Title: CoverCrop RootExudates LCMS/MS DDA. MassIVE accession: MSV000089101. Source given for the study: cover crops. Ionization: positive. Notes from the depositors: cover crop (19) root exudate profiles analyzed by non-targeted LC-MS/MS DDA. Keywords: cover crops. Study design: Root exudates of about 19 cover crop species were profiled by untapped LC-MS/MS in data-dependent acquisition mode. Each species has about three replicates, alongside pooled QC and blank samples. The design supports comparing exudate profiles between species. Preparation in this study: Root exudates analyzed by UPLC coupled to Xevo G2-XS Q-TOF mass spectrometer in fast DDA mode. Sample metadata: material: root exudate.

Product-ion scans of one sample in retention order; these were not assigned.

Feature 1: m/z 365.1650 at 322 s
> (112.110, 577)
> (112.118, 299)
> (113.123, 399)
> (114.088, 435)
> (114.096, 309)
> (121.101, 442)
> (123.080, 542)
> (124.050, 457)
> (138.095, 392)
> (151.072, 307)
> (157.060, 464)
> (165.089, 342)
> (185.073, 350)
> (192.095, 428)
> (197.060, 563)
> (209.103, 321)
> (215.128, 528)
> (221.118, 1000)
> (225.169, 414)
> (236.176, 350)
> (259.167, 510)
> (265.100, 861)
> (267.125, 435)
> (277.179, 618)
> (283.123, 534)
> (283.149, 556)
> (284.164, 314)
> (284.184, 357)
> (289.163, 335)
> (294.154, 321)
> (305.142, 392)
> (319.194, 370)
> (340.204, 478)
> (347.192, 328)
> (348.140, 323)
> (363.257, 656)

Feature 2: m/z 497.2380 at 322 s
> (100.117, 456)
> (114.090, 584)
> (114.099, 568)
> (166.127, 333)
> (175.130, 276)
> (187.117, 276)
> (209.168, 865)
> (219.162, 295)
> (227.178, 378)
> (228.181, 519)
> (237.110, 461)
> (247.185, 333)
> (249.977, 333)
> (265.174, 724)
> (272.083, 316)
> (273.104, 1000)
> (274.112, 276)
> (277.119, 526)
> (295.136, 346)
> (303.110, 431)
> (304.125, 410)
> (318.145, 519)
> (329.104, 365)
> (333.178, 340)
> (336.160, 295)
> (337.730, 282)
> (338.206, 320)
> (357.229, 468)
> (372.158, 410)
> (379.285, 314)
> (380.290, 308)
> (400.685, 404)
> (415.987, 474)
> (425.963, 622)
> (447.099, 353)
> (497.237, 987)

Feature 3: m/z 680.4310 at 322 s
> (89.059, 105)
> (99.075, 80)
> (99.083, 193)
> (113.104, 207)
> (133.088, 884)
> (153.090, 46)
> (177.115, 372)
> (177.126, 70)
> (178.115, 53)
> (179.058, 53)
> (222.147, 55)
> (231.157, 69)
> (231.169, 103)
> (275.176, 54)
> (275.189, 57)
> (283.175, 93)
> (297.195, 82)
> (308.283, 50)
> (309.191, 73)
> (327.200, 78)
> (329.202, 114)
> (342.244, 49)
> (352.111, 64)
> (425.268, 52)
> (456.760, 50)
> (486.739, 49)
> (550.635, 57)
> (570.194, 62)
> (613.725, 68)
> (645.394, 49)
> (645.433, 84)
> (655.331, 65)
> (663.328, 59)
> (663.416, 1000)
> (664.411, 282)
> (680.431, 159)

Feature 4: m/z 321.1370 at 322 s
> (77.039, 282)
> (105.032, 550)
> (105.039, 1000)
> (109.104, 139)
> (114.099, 173)
> (115.033, 133)
> (121.064, 240)
> (122.097, 112)
> (126.134, 119)
> (127.129, 241)
> (133.106, 129)
> (145.102, 126)
> (147.121, 241)
> (149.057, 252)
> (155.007, 136)
> (159.085, 163)
> (166.015, 190)
> (174.058, 146)
> (176.101, 112)
> (179.124, 150)
> (193.086, 286)
> (193.103, 116)
> (193.126, 150)
> (198.995, 194)
> (203.016, 194)
> (210.121, 112)
> (221.075, 156)
> (244.080, 112)
> (259.184, 133)
> (260.182, 112)
> (263.124, 588)
> (303.154, 571)
> (303.169, 919)
> (303.253, 172)
> (304.155, 136)
> (321.133, 234)

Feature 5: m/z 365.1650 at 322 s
> (83.084, 484)
> (107.049, 395)
> (112.110, 774)
> (113.116, 686)
> (117.057, 444)
> (135.081, 589)
> (149.100, 331)
> (151.078, 419)
> (158.104, 419)
> (161.142, 411)
> (172.113, 339)
> (179.062, 379)
> (182.165, 363)
> (201.155, 363)
> (206.190, 452)
> (209.075, 331)
> (213.169, 331)
> (218.114, 631)
> (221.110, 928)
> (221.121, 653)
> (221.129, 411)
> (237.123, 954)
> (261.156, 1000)
> (265.098, 793)
> (283.134, 452)
> (289.126, 428)
> (292.095, 444)
> (304.273, 525)
> (307.155, 720)
> (317.159, 403)
> (319.196, 556)
> (319.218, 403)
> (325.204, 508)
> (333.079, 347)
> (347.175, 344)
> (347.189, 697)

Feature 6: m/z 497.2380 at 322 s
> (97.066, 236)
> (114.092, 952)
> (115.079, 603)
> (115.086, 195)
> (120.082, 182)
> (170.066, 418)
> (196.174, 266)
> (208.181, 182)
> (209.168, 462)
> (213.164, 333)
> (219.108, 204)
> (226.139, 178)
> (228.164, 720)
> (236.102, 249)
> (250.204, 204)
> (264.172, 449)
> (272.100, 342)
> (298.157, 196)
> (312.237, 271)
> (317.109, 240)
> (323.249, 262)
> (326.302, 267)
> (335.150, 187)
> (335.264, 436)
> (338.215, 241)
> (340.267, 630)
> (341.229, 182)
> (350.291, 293)
> (393.241, 413)
> (397.207, 276)
> (405.759, 253)
> (409.262, 356)
> (435.338, 200)
> (479.210, 253)
> (480.255, 209)
> (497.232, 1000)

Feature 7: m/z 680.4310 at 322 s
> (89.061, 183)
> (99.080, 96)
> (113.094, 31)
> (114.089, 35)
> (133.087, 730)
> (143.109, 76)
> (160.085, 48)
> (161.084, 33)
> (175.095, 44)
> (177.107, 86)
> (177.117, 151)
> (195.122, 36)
> (221.132, 33)
> (221.150, 37)
> (231.163, 37)
> (232.174, 33)
> (265.170, 35)
> (275.187, 99)
> (276.186, 34)
> (283.177, 94)
> (327.212, 54)
> (363.245, 45)
> (371.231, 79)
> (373.143, 38)
> (407.253, 35)
> (488.194, 43)
> (559.337, 34)
> (613.356, 52)
> (618.315, 46)
> (629.972, 41)
> (646.433, 43)
> (649.943, 35)
> (663.422, 1000)
> (663.937, 35)
> (664.421, 406)
> (671.937, 44)

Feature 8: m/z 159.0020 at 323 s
> (76.034, 131)
> (76.936, 55)
> (78.032, 44)
> (78.046, 48)
> (89.039, 137)
> (90.047, 440)
> (91.052, 43)
> (91.056, 117)
> (102.050, 131)
> (103.045, 175)
> (105.059, 41)
> (105.069, 53)
> (114.042, 55)
> (115.061, 401)
> (116.059, 71)
> (117.057, 1000)
> (117.064, 510)
> (117.076, 134)
> (118.055, 46)
> (127.059, 94)
> (128.047, 44)
> (128.052, 62)
> (129.055, 159)
> (129.070, 562)
> (129.079, 224)
> (130.071, 44)
> (132.086, 46)
> (141.069, 48)
> (142.076, 51)
> (143.080, 55)
> (143.093, 67)
> (144.037, 58)
> (144.049, 106)
> (144.077, 41)
> (144.090, 44)
> (145.048, 154)

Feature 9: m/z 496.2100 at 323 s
> (114.092, 387)
> (115.047, 98)
> (133.107, 80)
> (135.122, 59)
> (145.055, 76)
> (155.152, 87)
> (163.113, 82)
> (173.027, 52)
> (175.047, 84)
> (207.072, 52)
> (209.167, 61)
> (210.151, 64)
> (210.160, 53)
> (226.199, 68)
> (235.165, 151)
> (263.164, 1000)
> (264.169, 140)
> (268.211, 104)
> (268.224, 54)
> (282.177, 51)
> (305.199, 56)
> (335.151, 64)
> (335.169, 57)
> (337.204, 372)
> (338.198, 71)
> (340.261, 62)
> (369.068, 59)
> (375.297, 63)
> (411.314, 56)
> (426.813, 114)
> (434.220, 56)
> (436.334, 78)
> (455.333, 68)
> (460.212, 61)
> (461.266, 51)
> (492.416, 54)

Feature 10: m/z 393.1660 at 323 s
> (81.073, 218)
> (112.082, 537)
> (114.092, 1000)
> (133.101, 202)
> (136.119, 191)
> (160.085, 255)
> (165.102, 266)
> (178.054, 468)
> (182.097, 239)
> (190.093, 202)
> (191.132, 234)
> (192.113, 457)
> (192.135, 261)
> (196.138, 191)
> (197.176, 176)
> (215.056, 207)
> (222.107, 266)
> (233.140, 383)
> (237.168, 239)
> (239.058, 245)
> (270.134, 191)
> (273.199, 292)
> (294.129, 243)
> (297.088, 207)
> (303.202, 564)
> (305.175, 287)
> (311.140, 319)
> (312.182, 277)
> (320.101, 314)
> (322.228, 410)
> (333.192, 394)
> (340.274, 202)
> (375.148, 308)
> (375.212, 447)
> (376.225, 255)
> (393.166, 325)

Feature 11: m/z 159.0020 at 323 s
> (76.026, 43)
> (77.035, 59)
> (77.041, 58)
> (89.038, 62)
> (90.048, 144)
> (91.057, 179)
> (101.042, 292)
> (102.048, 53)
> (103.041, 340)
> (103.046, 204)
> (104.048, 41)
> (105.056, 62)
> (105.065, 58)
> (105.071, 65)
> (115.054, 294)
> (116.050, 46)
> (116.064, 67)
> (117.059, 1000)
> (119.091, 173)
> (128.069, 53)
> (129.054, 234)
> (129.067, 338)
> (129.074, 205)
> (130.062, 64)
> (130.077, 107)
> (131.073, 71)
> (132.046, 55)
> (132.104, 49)
> (133.050, 87)
> (141.043, 72)
> (142.085, 51)
> (144.057, 106)
> (144.108, 43)
> (145.052, 77)
> (145.069, 153)
> (145.096, 61)

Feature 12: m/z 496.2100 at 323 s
> (114.092, 331)
> (114.101, 120)
> (121.103, 181)
> (126.091, 125)
> (159.088, 143)
> (209.163, 130)
> (227.177, 224)
> (228.160, 229)
> (235.178, 117)
> (263.161, 579)
> (263.171, 1000)
> (264.165, 313)
> (264.175, 157)
> (268.213, 219)
> (282.135, 166)
> (310.131, 148)
> (324.243, 122)
> (335.153, 124)
> (337.189, 244)
> (337.205, 631)
> (338.208, 243)
> (340.256, 125)
> (359.204, 128)
> (381.126, 138)
> (394.272, 112)
> (396.828, 451)
> (399.993, 135)
> (408.145, 163)
> (417.158, 158)
> (428.127, 112)
> (431.338, 153)
> (453.348, 229)
> (475.231, 130)
> (479.210, 145)
> (479.248, 176)
> (496.204, 278)
